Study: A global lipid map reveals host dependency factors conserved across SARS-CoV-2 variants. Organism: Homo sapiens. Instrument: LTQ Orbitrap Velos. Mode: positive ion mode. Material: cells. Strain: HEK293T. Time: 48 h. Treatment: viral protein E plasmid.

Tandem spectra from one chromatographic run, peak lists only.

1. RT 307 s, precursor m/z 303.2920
242.2392:100 241.2363:31 240.2333:14 156.9656:4 220.9716:3

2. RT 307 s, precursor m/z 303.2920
241.2206:100 242.2173:90 240.2102:23

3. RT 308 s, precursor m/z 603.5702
301.1850:100 586.2540:97 465.5562:77 323.2774:61 421.3069:40 594.2555:33 339.3509:33 543.4167:31 591.6945:28 521.2834:28 519.1608:27 540.4866:27 303.3747:26 361.0465:26 492.4362:25 407.1429:20 569.4552:18 240.2688:18 524.8564:18 302.2693:18 385.0090:18 309.3303:17 349.0308:16 544.1807:14 510.4953:14 132.9654:14 541.8254:13 297.3433:12

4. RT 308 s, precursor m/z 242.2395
241.2361:100 242.2390:36 242.1211:13 242.0870:2 241.1923:1 242.1770:1

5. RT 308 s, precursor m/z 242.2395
225.1976:100 182.9389:87 224.1985:47 214.2065:31 201.0919:23 196.1060:22 112.0409:14 223.2670:13 115.0813:8 168.0363:7 142.1117:4 96.9444:4

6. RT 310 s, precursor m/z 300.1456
282.2465:100 89.9894:41 100.1248:10 268.3006:8 271.2335:8 117.0940:6 255.2171:4 243.2721:4 257.1886:4 283.2316:4 71.0533:4 272.7837:3

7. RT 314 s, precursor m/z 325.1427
307.1654:100 142.9514:81 263.2347:36 253.2415:21 279.3492:20 297.3300:16 289.3610:14 267.2192:11 265.1034:11 144.1364:9 141.1548:7 123.0827:6 308.2657:5 118.9939:5 237.0623:5 293.3635:4 137.0224:4 224.2859:4 173.1558:4 249.0414:3

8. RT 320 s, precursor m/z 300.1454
300.1457:100 244.1019:1 126.0714:1 178.7805:1 193.8463:1 167.2059:1

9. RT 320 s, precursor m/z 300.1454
282.2524:100 283.2826:52 240.2238:47 268.2506:22 271.3323:18 273.3191:15 123.1324:14 106.0494:14 155.1371:13 269.2908:10 254.2353:10 90.0730:9 281.2477:9 74.0240:8 265.1967:7 225.1448:6 190.1819:5 241.2125:4 72.0503:3 180.1072:3

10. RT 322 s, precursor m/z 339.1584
142.9389:100 339.1584:75

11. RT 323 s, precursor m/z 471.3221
413.0997:100 333.3846:72 462.8382:28 454.3519:23 332.7246:13 453.2742:10 411.3930:9 357.2367:9 392.4339:9 326.2731:7 365.3367:7 331.7211:6 389.2917:5 376.2769:5 334.6715:4 184.2056:4 383.3903:4 389.9721:3 353.2683:3 387.9755:3

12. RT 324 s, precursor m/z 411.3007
117.1419:100 353.3542:15 369.2363:10 351.2631:8 394.3733:8 393.4331:8 193.1621:6 329.2308:5 115.0401:5 311.2376:4 164.8362:4 318.1302:4 200.8194:3

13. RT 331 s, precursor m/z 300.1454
238.1210:100 282.2491:41 283.2768:32 183.2254:27 257.3204:17 100.1358:12 254.3074:12 142.1596:7 129.1568:5 251.1726:5 283.9138:5 111.0744:3 117.1340:3

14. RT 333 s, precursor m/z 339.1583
142.8834:100 321.3430:47 322.2466:13 239.2673:11 329.8639:9 279.3396:7 264.9911:7 254.2450:7 224.2473:6 278.1454:5 267.2729:5 195.2305:5 194.0965:5 221.1091:5 137.0542:5 183.1760:5 296.9398:4 247.1838:4 235.1595:4 308.2981:4 87.9936:4 281.1713:4 168.0604:3 303.1883:3 293.2741:3

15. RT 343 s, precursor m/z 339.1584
142.9182:100 321.3373:33 322.3846:11 265.3210:10 181.1704:8 198.2290:4 223.2693:4 293.2917:4 320.2793:3

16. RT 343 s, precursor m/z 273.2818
242.2394:100 273.2815:81 256.2550:19 241.2363:16

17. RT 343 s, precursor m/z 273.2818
242.2080:100 241.2049:36 256.2359:32 255.2991:9

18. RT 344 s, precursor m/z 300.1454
99.1347:100 271.3179:87 282.3419:37 283.3325:13 268.3188:7 117.0788:4 240.2831:4

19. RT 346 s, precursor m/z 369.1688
327.1685:100 309.3358:81 289.3132:60 351.2959:56 142.9576:43 187.2129:37 313.1990:29 281.1836:20 324.3629:19 339.3014:19 286.9229:17 296.7613:17 350.6769:14 242.2699:12 300.2290:12 233.2484:12 334.8520:11 333.1431:11 193.1320:10 283.2513:10 212.2663:9 239.1193:8 269.1814:8 201.0140:8 213.2682:7 155.1417:7 299.2719:5 171.2079:4

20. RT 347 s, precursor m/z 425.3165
116.9695:100 407.3517:18 365.2302:18 340.2426:16 367.2548:16 229.0822:7 408.4792:6 341.1597:5 237.2442:5 343.2301:3

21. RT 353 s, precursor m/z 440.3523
423.3008:100 399.1595:25 146.0107:23 422.2476:15 235.2670:11 226.9980:6 97.1121:6 405.2721:6 372.0309:5 164.9454:5 421.2325:4 393.4495:4 395.3496:4 308.1017:4 253.1923:4 290.0601:4 382.4149:3 328.1884:3 380.0018:3 173.1995:3 417.0947:3 285.1072:3 325.2361:3 358.4368:3

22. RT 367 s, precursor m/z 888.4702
493.2845:100 777.4579:67 703.4606:32 737.3916:29 554.5325:28 803.4384:23 870.6063:15 558.3788:12 879.4808:12 685.4931:11 806.3527:11 745.3265:10 801.3441:10 559.2554:10 813.5283:9 569.1026:8 419.6561:8 845.0545:8 825.4887:8 772.3830:7 700.2003:7 871.2795:6 384.3831:6 812.8766:6 561.9530:6 282.2485:6 636.6921:6 499.5469:6

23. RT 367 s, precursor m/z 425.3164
117.0841:100 407.4005:10 406.7669:6 365.3440:6 340.6748:5 389.2623:3 405.4336:3 283.3112:3 341.3199:3

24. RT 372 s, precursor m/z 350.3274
333.3055:100 171.1634:48 218.1419:32 143.1335:5 332.1549:5

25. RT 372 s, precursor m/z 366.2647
349.3105:100 279.1194:39 305.3324:36 320.3521:28 297.1964:28 324.3049:26 292.3410:23 331.2642:15 330.3885:14 142.9794:13 212.2650:10 290.2999:9 308.3527:8 97.1083:5

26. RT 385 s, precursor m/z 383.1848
383.1845:100 142.9388:13 271.1525:1 165.0908:1

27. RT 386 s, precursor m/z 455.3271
397.3155:100 117.0807:37 395.3957:6 436.5323:5 316.7573:4 437.4416:3

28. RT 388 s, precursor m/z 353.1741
142.9117:100 336.3123:58 335.2864:13 291.2430:6 295.1512:5 307.3193:5 253.1535:4 173.1940:4 219.1811:3

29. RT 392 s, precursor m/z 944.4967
927.7561:100 926.9959:14 512.5011:10 718.1467:9 699.3679:8 815.5934:8 760.4296:6 925.5110:6 703.4229:6 886.6139:6 759.5797:6 734.9240:5 488.3358:4 398.2836:4 475.2677:4

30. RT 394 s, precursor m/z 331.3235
270.2706:100 269.2674:31 331.3276:28 268.2643:11

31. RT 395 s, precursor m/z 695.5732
485.1915:100 678.4515:41 677.5845:36 365.1167:28 471.2284:22 507.3618:21 379.7225:16 505.4833:16 622.4813:16 613.2490:13 534.1830:12 453.4367:11 485.9810:9 620.7223:9 663.5181:8 521.7658:8 633.3567:7 358.9726:7 405.0224:7 387.2853:6 659.4504:6 552.2879:6 669.1238:6 597.6190:5 355.2736:5 197.0661:5 665.2261:5 650.5666:5

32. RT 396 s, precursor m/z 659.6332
642.4924:100 329.1838:78 641.6454:22 577.3127:22 606.9634:21 330.3864:20 331.2724:20 460.3244:16 578.1364:16 459.3860:15 636.4008:13 309.2185:13 351.3841:13 427.3271:11 651.9675:10 527.3856:10 402.2161:9 255.1481:8 323.3466:8 582.5828:8 239.2579:7 576.6943:7 542.4723:6 320.6625:6 643.0992:6 573.4028:6 583.2936:5 508.4188:5

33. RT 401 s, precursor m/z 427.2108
269.2803:100 367.2977:26 366.3183:26 409.3307:23 315.2932:18 369.1534:17 345.2015:16 129.0440:16 287.2207:14 410.3615:13 339.1898:12 111.0729:11 221.1942:10 185.1156:10 418.1835:9 295.2113:8 311.1163:6 412.1075:5 418.9104:5 251.2743:5 316.3074:5 324.2125:5 313.3110:4 285.2133:3

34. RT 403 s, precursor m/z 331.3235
270.2708:100 269.2677:30 268.2654:11

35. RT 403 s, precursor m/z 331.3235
269.3004:100 270.2798:44 268.3143:18

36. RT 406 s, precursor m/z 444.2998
427.4098:100 426.4575:37 364.4511:28 384.3271:20 317.2263:17 239.8616:15 267.2293:14 356.3058:13 387.2244:11 366.4449:10 304.1691:9 370.2022:8 274.3428:8 425.1869:8 357.4249:6 341.1303:6 269.0715:6 400.2671:6 152.1620:5 363.2518:5 181.0853:4 340.3300:4 141.8422:3

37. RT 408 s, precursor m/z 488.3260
471.4669:100 408.4443:22 470.5408:19 391.3780:16 435.7042:16 409.4773:11 373.0715:9 406.1196:9 403.2466:9 415.0986:8 283.3453:8 162.9283:6 429.3047:6 241.0720:5 295.2930:5 388.3789:5 445.2002:4 259.1926:3 204.1948:3 461.5277:3

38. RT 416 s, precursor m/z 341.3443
84.0654:100 85.0713:40 114.0652:21 267.2772:17 323.3798:16 322.2396:15 115.0650:14 268.3021:5 281.2828:4 212.2452:4

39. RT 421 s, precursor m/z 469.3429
323.9874:100 452.7612:78 423.9570:61 441.2707:59 417.0623:56 228.8897:55 155.0484:52 225.0114:51 406.1985:47 373.7634:47 231.8136:47

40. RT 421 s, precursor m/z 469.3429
411.1544:100 117.1553:32 452.4109:23 451.2776:9 329.2876:6 389.3698:6 387.2189:5 409.3454:4

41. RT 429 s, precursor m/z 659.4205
254.2485:100 446.2100:34 659.4196:14 420.1950:11 339.3010:9 616.3742:4

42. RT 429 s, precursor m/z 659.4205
254.2396:100 339.2898:35 446.2458:19 420.1968:17 616.4971:12 641.5671:8 642.6503:4

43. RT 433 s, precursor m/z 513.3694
375.3394:100 455.2956:67 454.6747:23 495.4971:12 496.4501:10 431.2653:7 453.3265:6

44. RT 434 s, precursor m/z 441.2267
315.1883:100 423.3712:25 432.1821:13 335.3694:6 291.2385:5 300.3271:5 432.9171:5 133.1173:4 165.1536:4 209.0681:4 424.4487:3

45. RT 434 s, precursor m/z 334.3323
316.3563:100 317.3348:62 240.2954:10 326.0280:7 274.1288:6 275.9474:6 298.2723:4 119.1165:4

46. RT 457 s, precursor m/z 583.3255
565.3487:100 341.3959:40 442.3530:27 527.6039:6 551.4750:6 421.3912:5 429.4749:4 498.2816:4

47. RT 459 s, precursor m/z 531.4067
184.0739:100 185.0776:37 186.0783:26 104.1071:6

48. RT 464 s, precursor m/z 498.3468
480.4037:100 479.4046:66 184.0622:40 185.0696:15 104.0809:12 186.0791:7 478.4274:6 105.1063:4

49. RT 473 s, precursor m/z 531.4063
184.0738:100 104.1072:44 185.0774:27 105.1105:11 512.3932:11 531.4028:7 186.0782:6

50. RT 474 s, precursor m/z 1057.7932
529.4009:100 184.0739:72 104.1073:53 511.3904:14

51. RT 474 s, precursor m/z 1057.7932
529.6895:100 632.5294:27 511.4580:22 543.4451:9 528.7227:8
